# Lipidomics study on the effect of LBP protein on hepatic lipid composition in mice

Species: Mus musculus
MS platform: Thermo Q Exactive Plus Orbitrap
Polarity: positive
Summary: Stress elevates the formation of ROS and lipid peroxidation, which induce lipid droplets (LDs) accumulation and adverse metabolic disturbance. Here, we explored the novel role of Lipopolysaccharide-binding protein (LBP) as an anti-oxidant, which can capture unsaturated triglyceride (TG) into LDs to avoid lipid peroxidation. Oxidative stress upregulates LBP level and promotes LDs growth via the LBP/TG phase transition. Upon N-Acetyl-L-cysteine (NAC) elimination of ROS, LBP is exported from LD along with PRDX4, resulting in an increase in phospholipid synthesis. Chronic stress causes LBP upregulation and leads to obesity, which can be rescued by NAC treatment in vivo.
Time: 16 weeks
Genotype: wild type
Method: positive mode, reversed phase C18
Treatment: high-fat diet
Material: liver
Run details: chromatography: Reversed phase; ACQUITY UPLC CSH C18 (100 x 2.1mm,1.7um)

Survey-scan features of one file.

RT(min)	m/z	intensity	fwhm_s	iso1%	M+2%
19.24	359.317	1.1e5	66	-	-
19.26	447.350	1.3e5	81	-	-
19.26	225.222	1.3e5	80	-	-
19.26	329.234	1.2e5	31	-	-
19.26	853.905	1.1e5	22	-	-
19.28	765.581	3.7e5	89	-	-
19.28	901.809	2.8e5	5	-	-
19.28	960.900	2.7e5	19	60	-
19.28	898.790	2.6e5	9	-	-
19.28	946.883	2.4e5	39	83	-
19.28	492.407	2.1e5	88	-	-
19.28	879.744	1.9e5	7	-	-
19.28	441.374	1.4e5	46	-	-
19.28	241.223	1.2e5	77	-	-
19.28	287.223	1.2e5	83	-	-
19.28	302.307	1.2e5	84	-	-
19.28	918.849	1.0e5	57	-	-
19.28	837.775	9.9e4	49	-	-
19.28	928.827	9.7e4	38	-	-
19.30	225.210	2.4e5	55	-	-
19.30	445.122	2.1e5	142	43	-
19.33	256.236	1.0e5	81	-	-
19.37	228.197	1.1e5	72	-	-
19.39	460.366	1.2e5	87	-	-
19.39	237.165	1.2e5	46	-	-
19.39	420.321	1.0e5	24	-	-
19.39	638.576	9.7e4	75	-	-
19.41	455.390	3.4e5	103	-	-
19.41	469.407	2.7e5	105	-	-
19.41	225.150	1.2e5	81	-	-
19.41	440.412	1.0e5	57	-	-
19.44	764.578	6.1e5	81	-	-
19.44	750.562	3.9e5	39	-	-
19.44	658.514	1.6e5	16	-	-
19.44	600.472	1.3e5	77	-	-
19.44	213.150	1.0e5	34	-	-
19.46	303.130	2.1e5	120	-	-
19.46	371.317	1.2e5	91	-	-
19.46	909.789	1.1e5	79	-	-
19.46	241.181	1.1e5	80	-	-
19.48	853.731	2.3e5	76	59	-
19.48	1501.422	2.1e5	5	-	-
19.48	852.709	1.9e5	73	-	-
19.48	230.249	1.4e5	82	-	-
19.48	688.595	1.1e5	73	-	-
19.53	284.296	2.5e5	152	-	-
19.55	255.197	9.7e4	83	-	-
19.57	331.162	5.1e5	148	-	-
19.57	317.146	4.4e5	150	-	-
19.57	540.450	1.7e5	83	-	-
19.57	237.084	1.5e5	80	-	-
19.57	916.722	1.1e5	60	-	-
19.62	610.544	1.1e5	85	-	-
19.71	301.546	2.1e5	8	-	-
19.73	852.727	1.1e5	18	-	-
19.73	644.499	1.1e5	19	-	-
19.73	223.207	9.8e4	81	-	-
19.77	802.702	1.8e5	85	-	-
19.77	880.937	9.7e4	12	-	-
19.80	264.242	1.1e5	50	-	-
19.82	301.540	1.5e5	18	-	-
19.82	213.186	1.3e5	77	-	-
19.82	342.193	1.1e5	81	-	-
19.84	1007.657	1.1e5	74	-	-
19.87	1690.515	1.2e5	79	-	-
19.87	852.882	1.1e5	29	-	-
19.87	853.905	1.0e5	12	-	-
19.87	674.579	9.7e4	23	-	-
19.91	311.128	3.0e5	82	-	-
19.91	942.738	1.3e5	70	-	-
19.93	880.753	1.2e5	9	-	-
19.96	614.487	1.7e5	45	-	-
19.96	846.757	1.3e5	77	-	-
19.96	220.040	1.0e5	31	-	-
19.96	766.584	9.8e4	58	-	-
20.00	301.549	1.4e5	18	-	-
20.00	843.745	1.4e5	53	-	-
20.00	897.862	1.1e5	34	-	-
20.00	341.234	1.0e5	64	-	-
20.02	571.464	9.8e4	20	-	-
20.05	342.310	1.8e5	100	-	-
20.05	827.715	1.4e5	84	-	-
20.14	546.403	1.5e5	41	-	-
20.14	832.740	1.4e5	79	-	-
20.14	420.321	1.1e5	49	-	-
20.14	887.688	1.0e5	61	-	-
20.18	330.302	1.1e5	83	-	-
20.21	262.051	3.3e5	82	-	-
20.21	891.818	2.6e5	65	-	-
20.23	243.020	2.8e5	136	-	-
20.23	301.542	1.5e5	19	-	-
20.23	941.733	9.6e4	56	-	-
20.25	957.858	1.2e5	60	-	-
20.30	432.283	2.2e5	19	-	-
20.30	210.081	1.8e5	40	-	-
20.30	393.102	1.6e5	27	-	-
20.30	420.991	1.1e5	67	-	-
20.32	801.698	3.0e5	83	-	-
20.32	476.309	2.4e5	18	-	-
20.32	520.336	1.8e5	22	-	-
